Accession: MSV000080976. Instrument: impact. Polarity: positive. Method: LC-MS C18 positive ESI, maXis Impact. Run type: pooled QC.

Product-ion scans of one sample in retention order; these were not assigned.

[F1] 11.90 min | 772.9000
+++ (above 30% of base peak)	99.0855 / 117.0945 / 175.1366 / 226.9538 / 380.2463 / 409.2691 / 424.2776 / 438.2907 / 447.2914 / 453.2940 / 460.2962 / 467.3069 / 477.3035 / 482.3185 / 496.8375 / 511.3345 / 511.8405 / 525.3510 / 540.3598 / 563.3784 / 569.8765 / 679.4597 / 709.4651 / 725.4990 / 725.8288 / 726.1724 / 737.4931 / 767.5156

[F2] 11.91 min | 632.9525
++ (10-30%)	133.0910 / 374.2346 / 409.2733 / 432.2664 / 453.8029 / 461.7973 / 504.8336 / 511.3357 / 518.3391 / 525.3451 / 547.3593 / 547.8604 / 549.3541 / 554.3738 / 630.9166
+++ (above 30% of base peak)	158.9676 / 226.9545 / 431.2845 / 446.2892 / 447.2937 / 467.3115 / 496.3318 / 496.8243 / 563.3621 / 598.3937 / 598.9019 / 631.3976

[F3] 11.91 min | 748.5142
+ (below 10%)	117.0944 / 467.3050 / 554.3737 / 704.2269 / 706.4792 / 706.7327 / 725.2500 / 725.7443 / 726.6146 / 727.1677 / 728.4977 / 728.7421 / 737.5162 / 744.5056 / 745.0993 / 745.2726 / 746.4975 / 746.8494
++ (10-30%)	726.8387 / 746.1801
+++ (above 30% of base peak)	725.4970 / 725.8310 / 726.1654 / 726.5044 / 744.8401 / 745.1787 / 745.5128 / 745.8453

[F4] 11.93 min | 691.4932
+++ (above 30% of base peak)	117.0964 / 175.1382 / 226.9554 / 233.1787 / 313.1997 / 409.2670 / 410.2628 / 431.2850 / 432.2687 / 438.7922 / 447.2845 / 467.3060 / 469.3112 / 496.8349 / 497.3293 / 504.3224 / 505.3271 / 525.3470 / 525.8564 / 526.3430 / 554.3527 / 555.3617 / 563.3746 / 591.3887 / 679.4552 / 688.9568 / 689.2031 / 689.4435

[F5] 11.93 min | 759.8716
+++ (above 30% of base peak)	99.0846 / 115.0803 / 117.0949 / 175.1366 / 375.2424 / 380.2459 / 389.2507 / 402.2598 / 409.7672 / 431.7789 / 438.2869 / 447.2963 / 460.3060 / 467.3118 / 467.8128 / 489.3189 / 491.3217 / 496.3340 / 505.3347 / 518.3430 / 525.3461 / 547.3690 / 621.4197 / 679.4583 / 737.4929 / 740.5032 / 740.8399 / 756.9908

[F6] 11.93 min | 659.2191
+ (below 10%)	117.0957 / 186.1298 / 226.9504 / 389.2502 / 395.2485 / 409.2653 / 438.2945 / 447.2911 / 453.2935 / 467.3071 / 467.8102 / 496.3261 / 511.8433 / 540.3557 / 554.3715 / 554.8629 / 598.3951 / 605.4059 / 644.9327 / 645.1752 / 645.4218 / 657.1921 / 657.4547
++ (10-30%)	656.9443
+++ (above 30% of base peak)	655.9379 / 656.1876 / 656.4404 / 656.6926

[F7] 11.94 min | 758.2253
+++ (above 30% of base peak)	99.0843 / 117.0952 / 157.1246 / 175.1346 / 233.1776 / 389.2530 / 402.2624 / 409.2700 / 431.2800 / 438.2870 / 447.2895 / 460.3039 / 460.8006 / 467.3055 / 489.3199 / 491.3200 / 496.3307 / 518.3400 / 525.3497 / 549.3636 / 554.3717 / 563.3751 / 665.4495 / 679.4583 / 723.4842 / 737.4996 / 754.8356 / 756.4940

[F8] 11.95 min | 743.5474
+ (below 10%)	157.1266 / 505.3311 / 525.8528 / 554.3730 / 563.3798
++ (10-30%)	117.0955 / 186.1297 / 380.2435 / 389.2537 / 409.2669 / 438.2921 / 447.2914 / 467.3112 / 496.3293 / 525.3552 / 621.4136 / 679.4554 / 726.1680 / 726.5073 / 737.4943 / 740.2402 / 741.1764 / 741.5056
+++ (above 30% of base peak)	725.4956 / 725.8284 / 740.1730 / 740.5080 / 740.8422

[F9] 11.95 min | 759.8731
+++ (above 30% of base peak)	99.0850 / 117.0948 / 175.1349 / 186.1268 / 380.2444 / 389.2505 / 402.2629 / 409.2646 / 431.2798 / 433.2787 / 438.2874 / 447.2938 / 460.3030 / 467.3065 / 489.3235 / 491.3193 / 496.3318 / 505.3373 / 518.3400 / 525.3513 / 547.3562 / 549.3568 / 576.3843 / 621.4161 / 679.4540 / 723.4788 / 737.4940 / 740.5043

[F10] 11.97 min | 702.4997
+++ (above 30% of base peak)	89.0656 / 117.0945 / 157.1271 / 158.9674 / 175.1368 / 226.9539 / 360.2162 / 380.2500 / 389.2516 / 409.2649 / 431.2803 / 438.2880 / 453.2921 / 460.2865 / 467.3063 / 467.8119 / 482.3205 / 491.3134 / 496.3373 / 518.3358 / 525.3475 / 554.3767 / 679.4512 / 681.9568 / 682.2027 / 698.9501 / 699.4487 / 699.9764

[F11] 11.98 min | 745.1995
++ (10-30%)	175.1367 / 186.1301 / 215.1492 / 389.2552 / 409.7696 / 438.7870 / 467.8136 / 496.8283 / 554.3720 / 583.3969 / 726.4957
+++ (above 30% of base peak)	117.0957 / 380.2462 / 409.2650 / 438.2925 / 447.2916 / 467.3128 / 496.3324 / 505.3367 / 525.3523 / 525.8530 / 563.3823 / 621.4138 / 679.4620 / 725.4977 / 725.8355 / 726.1706 / 737.5048

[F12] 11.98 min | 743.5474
++ (10-30%)	157.1264 / 175.1386 / 186.1282 / 233.1779 / 380.2500 / 409.2701 / 496.8326 / 525.8535 / 563.3790 / 583.3945 / 621.4171 / 679.4585 / 726.1691 / 740.2508
+++ (above 30% of base peak)	117.0950 / 389.2550 / 438.2936 / 447.2928 / 467.3093 / 496.3332 / 505.3397 / 525.3529 / 725.4933 / 725.8322 / 737.4971 / 740.1745 / 740.5070 / 740.8406

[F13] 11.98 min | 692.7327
+++ (above 30% of base peak)	99.0855 / 117.0945 / 157.1278 / 175.1354 / 186.1273 / 389.2467 / 409.2727 / 417.2593 / 424.2716 / 438.2908 / 447.2906 / 467.3051 / 468.3055 / 496.3312 / 505.3268 / 511.3344 / 525.3480 / 534.3441 / 545.3685 / 547.3651 / 554.3745 / 554.8691 / 555.3690 / 563.3643 / 583.3963 / 621.4099 / 679.4565 / 689.4634

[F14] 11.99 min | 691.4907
+++ (above 30% of base peak)	99.0854 / 117.0956 / 157.1278 / 175.1342 / 215.1474 / 233.1761 / 389.2509 / 409.2686 / 438.2900 / 439.2749 / 447.2908 / 453.2916 / 467.3119 / 467.8142 / 496.3283 / 496.8268 / 505.3327 / 525.3524 / 526.3534 / 554.3721 / 563.3710 / 570.3725 / 613.4078 / 621.4105 / 641.4373 / 670.9585 / 688.9506 / 689.4542

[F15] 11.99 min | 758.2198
+++ (above 30% of base peak)	117.0942 / 157.1263 / 175.1361 / 186.1286 / 233.1784 / 351.2264 / 373.2387 / 375.2345 / 402.2603 / 409.2656 / 431.2828 / 433.2776 / 438.2897 / 447.2935 / 460.3039 / 467.3077 / 489.3211 / 491.3193 / 496.3349 / 505.3346 / 518.3447 / 525.3477 / 547.3651 / 563.3747 / 576.3887 / 679.4568 / 723.4893 / 737.4963

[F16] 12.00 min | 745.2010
+++ (above 30% of base peak)	117.0952 / 175.1357 / 186.1283 / 351.2270 / 380.2483 / 380.7537 / 389.2506 / 409.2719 / 409.7737 / 438.2899 / 438.7916 / 447.2948 / 467.3130 / 467.8117 / 496.3313 / 496.8357 / 505.3350 / 525.3558 / 525.8567 / 554.3756 / 554.8761 / 563.3781 / 621.4182 / 679.4606 / 725.4969 / 725.8344 / 726.1694 / 737.5041

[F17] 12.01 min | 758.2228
+++ (above 30% of base peak)	99.0862 / 115.0810 / 117.0962 / 157.1268 / 175.1366 / 233.1764 / 380.2507 / 389.2552 / 402.2638 / 431.2841 / 438.2879 / 438.7907 / 447.2990 / 460.3012 / 467.3087 / 489.3227 / 496.3340 / 505.3375 / 518.3412 / 554.3704 / 563.3806 / 576.3869 / 583.3950 / 621.4264 / 665.4448 / 679.4625 / 723.4854 / 737.5035

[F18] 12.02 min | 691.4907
+++ (above 30% of base peak)	115.0794 / 157.1060 / 175.1371 / 233.1792 / 313.1994 / 380.2469 / 409.2678 / 410.2585 / 438.2857 / 447.2945 / 467.3077 / 467.8151 / 482.8159 / 489.3300 / 496.3290 / 496.8375 / 497.3326 / 504.3232 / 525.3522 / 554.3698 / 554.8711 / 583.3929 / 621.4049 / 641.4348 / 670.4576 / 670.9543 / 671.1994 / 689.4471

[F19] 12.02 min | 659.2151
+ (below 10%)	117.0935 / 158.9666 / 216.9233 / 226.9558 / 313.2052 / 361.2161 / 453.2935 / 482.3172 / 535.3446 / 583.3914 / 598.4001 / 657.4483
++ (10-30%)	424.2752 / 438.2904 / 467.3074 / 496.3303 / 505.3345 / 511.3349 / 525.3544 / 540.3613 / 554.3718 / 563.3788 / 645.1852
+++ (above 30% of base peak)	655.9393 / 656.1885 / 656.4427 / 656.6924 / 656.9404

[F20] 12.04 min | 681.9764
+++ (above 30% of base peak)	117.0966 / 177.1154 / 233.1774 / 373.2404 / 381.2425 / 410.2615 / 424.2676 / 425.2656 / 432.2694 / 446.2872 / 475.3050 / 489.3234 / 490.3103 / 512.3225 / 519.3347 / 519.8374 / 540.3616 / 555.3610 / 569.3731 / 570.3764 / 584.3955 / 606.3992 / 609.3858 / 621.4149 / 642.4289 / 678.4077 / 679.4590 / 680.4608

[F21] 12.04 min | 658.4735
++ (10-30%)	117.0947 / 175.1364 / 216.9237 / 226.9557 / 395.2599 / 409.2652 / 409.7642 / 424.2730 / 438.2888 / 438.7921 / 439.2947 / 447.2928 / 453.2908 / 482.3214 / 496.8405 / 505.3384 / 525.3524 / 526.3635 / 533.3376 / 554.3774 / 554.8667 / 563.3762 / 569.3780
+++ (above 30% of base peak)	655.9376 / 656.1915 / 656.4412 / 656.6923 / 656.9386

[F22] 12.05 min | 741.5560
++ (10-30%)	409.7701
+++ (above 30% of base peak)	117.0953 / 157.1246 / 175.1362 / 186.1281 / 233.1776 / 351.2260 / 380.2537 / 389.2524 / 409.2691 / 438.2899 / 438.7913 / 447.2937 / 467.3105 / 467.8123 / 496.3313 / 496.8345 / 505.3360 / 525.3534 / 525.8558 / 554.3776 / 563.3761 / 583.3948 / 621.4223 / 679.4587 / 737.5059 / 738.5088 / 739.9946

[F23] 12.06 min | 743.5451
+++ (above 30% of base peak)	117.0952 / 157.1282 / 175.1375 / 186.1288 / 233.1789 / 351.2282 / 380.2482 / 389.2546 / 409.2711 / 438.2913 / 438.7935 / 447.2967 / 467.3136 / 467.8141 / 496.3336 / 496.8328 / 505.3365 / 525.3550 / 525.8547 / 554.3722 / 563.3783 / 583.3965 / 621.4216 / 679.4656 / 737.5050 / 738.5122 / 739.9901 / 740.5031

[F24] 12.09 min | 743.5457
+++ (above 30% of base peak)	117.0953 / 157.1072 / 175.1370 / 186.1288 / 233.1796 / 313.2023 / 351.2268 / 380.2486 / 380.7513 / 389.2535 / 409.2677 / 438.2883 / 438.7911 / 447.2969 / 467.3121 / 467.8116 / 496.3330 / 496.8351 / 505.3350 / 525.3488 / 554.3741 / 563.3765 / 583.3978 / 621.4200 / 679.4639 / 737.5043 / 738.5081 / 740.5034

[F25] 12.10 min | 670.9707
+++ (above 30% of base peak)	87.0501 / 99.0867 / 115.0795 / 117.0958 / 175.1386 / 226.9542 / 233.1756 / 380.2487 / 388.2404 / 417.2706 / 431.2809 / 439.2814 / 446.2904 / 461.2969 / 467.3094 / 468.2942 / 482.3147 / 504.3281 / 505.3275 / 511.3365 / 525.3524 / 533.3514 / 562.3698 / 591.3896 / 637.4181 / 667.4410 / 667.7869 / 669.4356

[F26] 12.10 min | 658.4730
++ (10-30%)	511.3374
+++ (above 30% of base peak)	117.0955 / 175.1345 / 186.1280 / 216.9264 / 351.2318 / 389.2508 / 395.2538 / 409.2686 / 438.2961 / 447.2932 / 467.3173 / 482.3154 / 496.3325 / 504.3278 / 505.3405 / 525.3505 / 525.8589 / 540.3630 / 554.3722 / 562.3693 / 563.3787 / 583.3922 / 655.9442 / 656.1856 / 656.4422 / 656.6917 / 656.9465

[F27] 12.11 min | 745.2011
++ (10-30%)	233.1774 / 351.2258 / 409.7689 / 554.8752 / 738.5071
+++ (above 30% of base peak)	117.0954 / 175.1379 / 380.2484 / 389.2526 / 409.2709 / 438.2892 / 438.7918 / 447.2940 / 467.3113 / 467.8114 / 496.3297 / 496.8304 / 505.3343 / 525.3525 / 525.8537 / 554.3730 / 563.3771 / 583.3932 / 612.4139 / 621.4186 / 679.4604 / 737.5021 / 743.5093

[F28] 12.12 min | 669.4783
+ (below 10%)	115.0790 / 475.3103 / 482.3114 / 584.3876
++ (10-30%)	87.0505 / 117.0957 / 158.9673 / 175.1371 / 226.9541 / 233.1747 / 347.2037 / 453.2976 / 496.3324 / 497.3180 / 525.3529 / 540.3608 / 547.3630 / 562.3715 / 591.4025 / 621.4194 / 642.4230 / 666.9587 / 667.2131 / 667.4380
+++ (above 30% of base peak)	665.9572 / 666.2080 / 666.4551 / 666.7122

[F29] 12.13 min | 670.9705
+++ (above 30% of base peak)	99.0854 / 115.0805 / 117.0958 / 133.0915 / 157.1270 / 175.1337 / 226.9574 / 389.2479 / 409.2725 / 410.2574 / 431.2735 / 438.2876 / 438.7892 / 446.2846 / 467.3070 / 468.2947 / 489.3205 / 504.3296 / 505.3352 / 525.3582 / 533.3544 / 540.3578 / 548.3571 / 562.3778 / 569.3690 / 569.8835 / 667.4478 / 669.4316

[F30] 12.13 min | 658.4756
+++ (above 30% of base peak)	87.0503 / 108.0908 / 117.0958 / 157.1268 / 226.9553 / 371.2460 / 388.2472 / 389.2487 / 409.2672 / 419.2660 / 424.2794 / 438.2915 / 447.2901 / 453.2933 / 467.3126 / 475.3036 / 477.3111 / 496.3328 / 504.3296 / 505.3390 / 511.3299 / 525.3480 / 526.3510 / 598.8973 / 651.4326 / 655.9354 / 656.1843 / 656.4424
